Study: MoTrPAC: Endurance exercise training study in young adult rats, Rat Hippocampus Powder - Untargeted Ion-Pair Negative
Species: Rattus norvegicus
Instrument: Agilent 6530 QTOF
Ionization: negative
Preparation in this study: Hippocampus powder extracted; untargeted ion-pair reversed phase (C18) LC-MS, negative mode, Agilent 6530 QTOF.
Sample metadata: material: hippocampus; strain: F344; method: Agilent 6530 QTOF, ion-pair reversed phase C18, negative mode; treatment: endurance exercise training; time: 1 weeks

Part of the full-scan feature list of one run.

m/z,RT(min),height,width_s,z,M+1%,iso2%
669.145,1.50,1.9e3,11,-,-,-
1108.172,1.50,1.5e3,12,1,50,-
973.165,1.50,1.5e3,13,-,-,-
830.228,1.50,1.4e3,7,-,-,-
826.136,1.50,1.3e3,10,-,-,-
1007.109,1.50,1.1e3,10,-,-,-
929.201,1.51,4.9e3,7,1,22,-
788.182,1.51,4.7e3,12,1,30,-
768.117,1.51,4.5e3,12,-,-,-
1070.218,1.51,4.1e3,10,1,37,-
951.181,1.51,3.0e3,9,1,25,-
1092.202,1.51,2.9e3,8,1,27,20
314.028,1.51,2.7e3,14,-,-,-
784.088,1.51,2.5e3,14,-,-,-
174.041,1.51,2.3e3,10,-,-,-
971.247,1.51,1.6e3,11,-,-,-
989.134,1.51,1.4e3,12,-,-,-
562.068,1.51,1.2e3,14,-,-,-
1114.179,1.51,1.1e3,12,-,-,-
909.136,1.53,4.7e3,13,-,-,-
1050.154,1.53,4.6e3,12,-,-,-
627.097,1.53,4.3e3,15,1,18,-
1191.173,1.53,4.0e3,9,-,-,-
925.105,1.53,2.8e3,12,-,-,-
810.163,1.53,2.7e3,11,1,31,-
1112.267,1.53,2.1e3,9,-,-,-
506.144,1.53,2.1e3,12,-,-,-
465.099,1.53,1.9e3,14,-,-,-
967.153,1.53,1.4e3,10,-,-,-
943.074,1.53,1.3e3,11,-,-,-
1130.153,1.53,1.3e3,14,-,-,-
969.070,1.53,1.2e3,13,-,-,-
1134.247,1.53,1.0e3,7,-,-,-
1104.075,1.53,1.0e3,14,-,-,-
746.136,1.55,3.9e3,8,1,24,-
1169.191,1.55,3.1e3,11,1,39,28
790.098,1.55,2.1e3,12,-,-,-
1106.072,1.55,1.3e3,13,-,-,-
953.094,1.55,1.1e3,8,-,-,-
1150.121,1.55,1.1e3,11,-,-,-
704.088,1.56,4.3e3,13,1,19,-
947.089,1.56,2.6e3,14,1,33,-
1171.107,1.56,2.0e3,10,-,-,-
1127.143,1.56,1.9e3,9,1,43,-
563.071,1.56,1.8e3,16,-,-,-
665.049,1.56,1.6e3,13,-,-,-
965.058,1.56,1.5e3,13,-,-,-
987.043,1.56,1.2e3,7,-,-,-
769.120,1.56,1.1e3,13,-,-,-
824.042,1.56,9.9e2,15,-,-,-
444.032,1.58,4.4e3,18,1,16,-
726.070,1.58,3.2e3,13,1,23,-
1008.108,1.58,3.1e3,11,1,29,-
986.125,1.58,3.1e3,10,1,35,-
1066.126,1.58,2.5e3,13,-,-,-
1030.090,1.58,2.4e3,10,1,25,-
764.023,1.58,2.3e3,13,-,-,-
1024.077,1.58,2.0e3,14,-,-,-
889.071,1.58,1.8e3,11,-,-,-
1110.086,1.58,1.4e3,14,-,-,-
1051.154,1.58,1.4e3,14,-,-,-
1192.175,1.58,1.3e3,11,-,-,-
1193.092,1.58,1.3e3,12,-,-,-
1052.066,1.58,1.0e3,9,-,-,-
867.090,1.60,3.7e3,13,-,-,-
1149.126,1.60,3.3e3,11,-,-,-
742.040,1.60,2.9e3,10,-,-,-
585.050,1.60,2.9e3,14,1,31,-
460.005,1.60,2.8e3,14,-,-,-
883.059,1.60,2.7e3,10,1,24,-
1046.060,1.60,2.6e3,11,1,24,-
748.052,1.60,2.4e3,14,-,-,-
1187.079,1.60,2.2e3,13,1,41,-
1072.138,1.60,2.1e3,13,1,43,-
1068.041,1.60,2.0e3,11,-,-,-
1165.095,1.60,1.9e3,11,-,-,-
806.069,1.60,1.8e3,15,-,-,-
802.059,1.60,1.3e3,13,-,-,-
1094.119,1.60,1.1e3,16,-,-,-
1126.058,1.60,1.1e3,14,-,-,-
303.013,1.61,3.7e3,17,-,-,-
905.040,1.61,2.6e3,13,1,28,-
931.118,1.61,2.5e3,13,1,25,-
607.033,1.61,2.4e3,12,-,-,-
1088.106,1.61,2.4e3,13,-,-,-
910.140,1.61,1.4e3,11,-,-,-
888.155,1.61,1.3e3,13,-,-,-
481.988,1.61,1.3e3,25,-,-,-
801.973,1.61,1.3e3,13,-,-,-
770.035,1.61,1.3e3,15,-,-,-
1128.059,1.61,1.2e3,10,-,-,-
923.011,1.61,1.1e3,12,-,-,-
601.021,1.63,2.3e3,19,-,-,-
927.025,1.63,1.7e3,13,-,-,-
383.098,1.63,1.7e3,8,-,-,-
1084.010,1.63,1.3e3,12,-,-,-
1132.068,1.63,1.2e3,12,-,-,-
59.014,1.63,1.0e3,12,-,-,-
812.078,1.63,1.0e3,13,-,-,-
623.005,1.65,2.0e3,17,-,-,-
239.937,1.65,1.8e3,20,-,-,-
486.079,1.65,1.7e3,17,-,-,-
786.004,1.65,1.5e3,15,-,-,-
911.054,1.65,1.2e3,15,-,-,-
942.993,1.65,1.2e3,13,-,-,-
1090.024,1.65,1.1e3,12,-,-,-
953.102,1.65,1.0e3,17,-,-,-
949.004,1.66,1.3e3,8,-,-,-
779.994,1.66,1.2e3,16,-,-,-
1155.988,1.66,1.1e3,5,-,-,-
964.976,1.66,1.1e3,8,-,-,-
1105.992,1.66,1.0e3,14,-,-,-
1148.049,1.66,9.9e2,9,-,-,-
466.014,1.68,1.4e3,16,-,-,-
629.016,1.68,1.3e3,10,-,-,-
644.985,1.68,1.1e3,12,-,-,-
807.987,1.70,1.0e3,12,-,-,-
173.010,1.71,1.4e3,24,-,-,-
1051.948,1.73,4.1e3,9,1,47,-
1062.017,1.73,3.0e3,7,-,-,-
1155.972,1.73,1.7e3,5,1,45,51
805.985,1.73,1.6e3,14,-,-,-
1061.015,1.73,1.5e3,17,-,-,-
1079.943,1.73,1.5e3,12,1,71,-
1069.042,1.73,1.4e3,16,-,-,-
119.036,1.73,1.2e3,12,-,-,-
243.063,1.75,1.9e3,10,-,-,-
1035.940,1.75,1.0e3,9,-,-,-
148.044,1.76,2.2e3,8,-,-,-
114.935,1.76,1.2e3,12,-,-,-
375.135,1.78,1.0e3,6,-,-,-
111.020,1.80,1.0e3,11,-,-,-
319.077,1.81,2.2e3,5,-,-,-
230.047,1.81,2.0e3,11,-,-,-
233.022,1.81,1.0e3,7,-,-,-
158.939,1.83,1.3e3,7,-,-,-
552.040,1.83,1.3e3,7,-,-,-
388.037,1.83,1.2e3,12,-,-,-
59.015,1.85,1.5e3,7,-,-,-
141.017,1.88,2.0e3,17,-,-,-
222.081,1.88,1.6e3,12,-,-,-
470.042,1.88,1.2e3,10,-,-,-
143.992,1.88,1.0e3,8,-,-,-
217.004,1.90,2.1e3,18,-,-,-
574.943,1.90,1.2e3,9,-,-,-
474.968,1.95,1.5e3,21,-,-,-
456.996,1.96,1.6e3,24,-,-,-
498.985,1.96,1.3e3,12,-,-,-
720.974,1.96,1.2e3,10,-,-,-
234.975,1.98,1.4e3,14,-,-,-
1035.936,1.98,1.0e3,14,-,-,-
580.988,1.98,9.8e2,9,-,-,-
234.957,2.00,1.7e3,10,-,-,-
496.980,2.00,1.5e3,11,-,-,-
498.980,2.00,1.3e3,13,-,-,-
533.045,2.00,1.2e3,9,-,-,-
590.946,2.00,1.2e3,5,-,-,-
592.938,2.00,1.2e3,14,-,-,-
220.009,2.00,1.2e3,12,-,-,-
392.966,2.00,1.0e3,15,-,-,-
572.964,2.01,1.4e3,11,-,-,-
490.967,2.01,1.3e3,8,-,-,-
554.992,2.01,1.3e3,10,-,-,-
656.961,2.01,1.2e3,6,-,-,-
654.967,2.01,1.1e3,11,-,-,-
250.972,2.01,1.0e3,12,-,-,-
135.031,2.03,4.2e3,12,-,-,-
293.051,2.03,1.5e3,9,-,-,-
482.983,2.03,1.5e3,11,-,-,-
558.964,2.03,1.1e3,17,-,-,-
545.016,2.03,1.1e3,20,-,-,-
397.007,2.05,2.2e3,9,-,-,-
574.961,2.05,1.7e3,8,-,-,-
451.043,2.05,1.4e3,6,-,-,-
674.947,2.05,1.2e3,11,-,-,-
714.958,2.05,1.2e3,12,-,-,-
414.979,2.05,1.2e3,9,-,-,-
790.913,2.05,9.8e2,10,-,-,-
556.972,2.06,2.1e3,20,-,-,-
479.004,2.06,1.9e3,8,-,-,-
374.992,2.06,1.4e3,16,-,-,-
321.020,2.06,1.2e3,8,-,-,-
662.990,2.06,1.0e3,12,-,-,-
463.013,2.08,2.2e3,20,-,-,-
538.999,2.08,1.9e3,17,-,-,-
621.001,2.08,1.6e3,17,-,-,-
638.974,2.08,1.5e3,21,-,-,-
381.010,2.08,1.2e3,31,-,-,-
480.985,2.10,2.1e3,24,-,-,-
299.006,2.10,1.1e3,10,-,-,-
460.015,2.11,1.0e3,6,-,-,-
143.991,2.11,9.9e2,10,-,-,-
420.058,2.13,1.0e3,4,-,-,-
338.056,2.16,9.9e2,6,-,-,-
180.067,2.18,4.0e3,8,-,-,-
409.130,2.18,2.2e3,8,-,-,-
562.204,2.18,2.0e3,5,-,-,-
415.147,2.18,1.4e3,6,-,-,-
325.041,2.18,1.3e3,8,-,-,-
497.151,2.18,1.2e3,7,-,-,-
333.143,2.20,2.4e3,6,-,-,-
480.202,2.20,1.7e3,6,-,-,-
530.186,2.20,1.4e3,7,-,-,-
513.114,2.20,1.3e3,11,-,-,-
509.109,2.20,1.0e3,6,-,-,-
486.220,2.21,2.0e3,7,-,-,-
573.134,2.21,1.5e3,7,-,-,-
547.149,2.21,1.3e3,21,-,-,-
568.224,2.21,1.3e3,11,-,-,-
634.064,2.21,1.2e3,7,-,-,-
550.058,2.21,1.2e3,9,-,-,-
625.132,2.21,1.2e3,10,-,-,-
644.209,2.21,1.1e3,5,-,-,-
354.082,2.21,1.0e3,7,-,-,-
528.067,2.23,1.5e3,24,-,-,-
540.106,2.23,1.3e3,9,-,-,-
629.150,2.23,1.3e3,12,-,-,-
447.175,2.24,2.3e3,6,-,-,-
491.133,2.24,2.2e3,10,-,-,-
452.083,2.24,2.2e3,28,-,-,-
982.018,2.24,1.9e3,7,-,-,-
376.098,2.24,1.3e3,29,-,-,-
458.104,2.24,1.3e3,6,-,-,-
611.177,2.24,1.2e3,17,-,-,-
705.129,2.24,1.1e3,24,-,-,-
692.079,2.26,1.1e3,8,-,-,-
474.968,2.28,1.3e3,6,-,-,-
621.005,2.28,1.2e3,6,-,-,-
610.073,2.28,1.2e3,8,-,-,-
792.048,2.29,1.0e3,6,-,-,-
687.165,2.31,1.5e3,17,-,-,-
453.193,2.31,1.2e3,12,-,-,-
370.080,2.33,2.4e3,24,-,-,-
529.177,2.33,2.1e3,19,-,-,-
130.944,2.34,3.3e3,23,-,-,-
594.229,2.34,2.8e3,9,1,29,-
600.249,2.34,2.7e3,10,-,-,-
424.136,2.34,2.5e3,9,-,-,-
676.233,2.34,2.3e3,9,-,-,-
99.926,2.34,2.1e3,26,-,-,-
212.090,2.34,2.1e3,21,-,-,-
110.025,2.34,2.0e3,11,-,-,-
694.205,2.34,1.6e3,12,-,-,-
617.111,2.34,1.6e3,25,-,-,-
599.142,2.34,1.4e3,12,-,-,-
707.125,2.34,1.1e3,20,-,-,-
430.224,2.36,4.4e3,7,-,-,-
441.153,2.36,3.9e3,9,-,-,-
447.172,2.36,3.3e3,15,-,-,-
442.260,2.36,2.9e3,7,-,-,-
643.173,2.36,2.6e3,10,-,-,-
530.198,2.36,2.2e3,9,-,-,-
671.323,2.36,2.0e3,7,-,-,-
665.302,2.36,2.0e3,7,-,-,-
417.076,2.36,1.8e3,9,-,-,-
665.156,2.36,1.8e3,11,-,-,-
595.337,2.36,1.7e3,6,-,-,-
618.221,2.36,1.7e3,7,-,-,-
747.304,2.36,1.6e3,6,-,-,-
288.076,2.36,1.6e3,19,-,-,-
576.157,2.36,1.6e3,6,-,-,-
707.200,2.36,1.5e3,10,-,-,-
215.065,2.36,1.5e3,18,-,-,-
543.198,2.36,1.5e3,9,-,-,-
465.146,2.36,1.5e3,8,-,-,-
564.177,2.36,1.4e3,7,-,-,-
718.256,2.36,1.4e3,6,-,-,-
778.278,2.36,1.3e3,7,-,-,-
809.248,2.36,1.2e3,10,-,-,-
607.292,2.36,1.2e3,4,-,-,-
388.051,2.36,1.2e3,11,-,-,-
653.200,2.36,1.2e3,10,-,-,-
934.191,2.36,1.2e3,7,-,-,-
100.934,2.36,1.2e3,17,-,-,-
606.176,2.36,1.1e3,8,-,-,-
783.101,2.36,1.1e3,11,-,-,-
681.129,2.36,1.0e3,7,-,-,-
532.195,2.36,1.0e3,5,-,-,-
588.209,2.36,1.0e3,7,-,-,-
549.216,2.38,4.4e3,8,1,28,-
625.201,2.38,3.8e3,10,-,-,-
518.245,2.38,3.7e3,8,1,30,-
359.151,2.38,3.4e3,11,-,-,-
365.169,2.38,3.2e3,8,-,-,-
523.156,2.38,3.1e3,11,-,-,-
512.225,2.38,3.1e3,8,1,31,-
589.318,2.38,2.9e3,6,1,35,-
289.184,2.38,2.9e3,10,-,-,-
459.125,2.38,2.8e3,6,-,-,-
720.266,2.38,2.5e3,6,-,-,-
130.088,2.38,2.5e3,10,-,-,-
583.299,2.38,2.1e3,6,-,-,-
647.180,2.38,2.0e3,11,-,-,-
612.201,2.38,1.9e3,13,-,-,-
448.196,2.38,1.9e3,4,-,-,-
536.219,2.38,1.9e3,7,-,-,-
567.190,2.38,1.8e3,8,-,-,-
570.144,2.38,1.8e3,7,-,-,-
535.105,2.38,1.8e3,5,-,-,-
645.170,2.38,1.6e3,6,-,-,-
683.272,2.38,1.4e3,7,-,-,-
682.255,2.38,1.4e3,8,-,-,-
696.126,2.38,1.4e3,8,-,-,-
379.174,2.38,1.4e3,6,-,-,-
802.265,2.38,1.3e3,7,-,-,-
815.263,2.38,1.2e3,6,-,-,-
855.368,2.38,1.2e3,6,-,-,-
377.121,2.38,1.2e3,6,-,-,-
753.326,2.38,1.1e3,4,-,-,-
588.109,2.38,1.0e3,6,-,-,-
561.170,2.39,4.0e3,10,1,43,56
402.160,2.39,3.2e3,10,-,-,-
555.234,2.39,3.1e3,9,-,-,-
702.292,2.39,3.1e3,9,-,-,-
631.219,2.39,2.4e3,10,-,-,-
696.274,2.39,2.4e3,7,-,-,-
714.246,2.39,2.3e3,7,-,-,-
649.192,2.39,1.9e3,10,-,-,-
494.108,2.39,1.9e3,14,-,-,-
524.264,2.39,1.8e3,7,-,-,-
490.098,2.39,1.8e3,9,-,-,-
558.163,2.39,1.7e3,8,-,-,-
784.297,2.39,1.5e3,7,-,-,-
708.312,2.39,1.4e3,7,-,-,-
765.276,2.39,1.3e3,6,-,-,-
716.239,2.39,1.3e3,5,-,-,-
710.051,2.39,1.2e3,15,-,-,-
701.094,2.39,1.2e3,10,-,-,-
423.083,2.39,1.2e3,9,-,-,-
614.197,2.39,1.2e3,6,-,-,-
670.217,2.39,1.1e3,8,-,-,-
523.054,2.39,1.1e3,13,-,-,-
518.101,2.39,1.1e3,10,-,-,-
111.021,2.39,1.0e3,8,-,-,-
509.113,2.41,2.6e3,13,-,-,-
541.129,2.41,2.6e3,16,-,-,-
796.249,2.41,1.8e3,7,-,-,-
605.159,2.41,1.7e3,19,-,-,-
662.188,2.41,1.6e3,10,-,-,-
699.108,2.41,1.5e3,16,-,-,-
725.173,2.41,1.4e3,8,-,-,-
827.218,2.41,1.3e3,5,-,-,-
644.180,2.41,1.1e3,6,-,-,-
688.182,2.41,1.1e3,19,-,-,-
114.934,2.41,1.1e3,20,-,-,-
763.142,2.41,1.1e3,10,-,-,-
517.139,2.41,1.1e3,12,-,-,-
554.127,2.43,3.9e3,14,1,26,-
359.003,2.43,3.7e3,14,-,-,-
430.077,2.43,3.1e3,11,1,41,38
472.125,2.43,2.7e3,14,-,-,-
512.080,2.43,2.2e3,13,-,-,-
470.056,2.43,2.1e3,18,-,-,-
623.132,2.43,1.9e3,16,-,-,-
536.058,2.43,1.8e3,16,-,-,-
543.053,2.43,1.6e3,10,-,-,-
540.039,2.43,1.2e3,9,-,-,-
446.066,2.43,1.2e3,24,-,-,-
342.987,2.43,1.1e3,11,-,-,-
478.142,2.44,4.2e3,14,-,-,-
982.020,2.44,2.0e3,90,-,-,-
572.100,2.44,2.0e3,12,-,-,-
560.147,2.44,1.8e3,14,-,-,-
543.048,2.44,1.7e3,14,-,-,-
591.113,2.44,1.3e3,11,-,-,-
618.061,2.44,1.2e3,6,-,-,-
565.033,2.44,1.0e3,7,-,-,-
578.121,2.44,1.0e3,10,-,-,-
360.999,2.46,2.7e3,13,-,-,-
500.125,2.46,1.6e3,12,-,-,-
592.082,2.46,1.5e3,9,-,-,-
634.065,2.46,1.5e3,13,-,-,-
588.062,2.46,1.4e3,14,-,-,-
1079.940,2.46,1.4e3,18,-,-,-
483.054,2.46,1.3e3,14,-,-,-
464.035,2.46,1.2e3,21,-,-,-
612.047,2.46,1.1e3,9,-,-,-
576.110,2.48,2.7e3,9,-,-,-
505.036,2.48,2.5e3,13,-,-,-
401.051,2.48,2.2e3,16,-,-,-
552.058,2.48,2.1e3,14,-,-,-
610.065,2.48,1.9e3,10,-,-,-
429.049,2.48,1.1e3,12,-,-,-
710.038,2.48,1.1e3,14,-,-,-
407.068,2.48,1.0e3,11,-,-,-
325.065,2.49,3.1e3,12,-,-,-
441.006,2.49,2.8e3,10,-,-,-
534.079,2.49,2.5e3,16,-,-,-
132.924,2.49,1.4e3,25,-,-,-
416.019,2.49,1.3e3,6,-,-,-
704.028,2.49,1.2e3,8,-,-,-
640.968,2.49,1.1e3,24,-,-,-
966.001,2.49,1.0e3,26,-,-,-
423.034,2.51,2.8e3,12,1,33,-
134.047,2.51,2.3e3,11,-,-,-
117.929,2.51,2.2e3,17,-,-,-
616.084,2.51,1.7e3,9,-,-,-
628.042,2.51,1.6e3,24,-,-,-
546.040,2.51,1.5e3,33,-,-,-
587.034,2.51,1.3e3,7,-,-,-
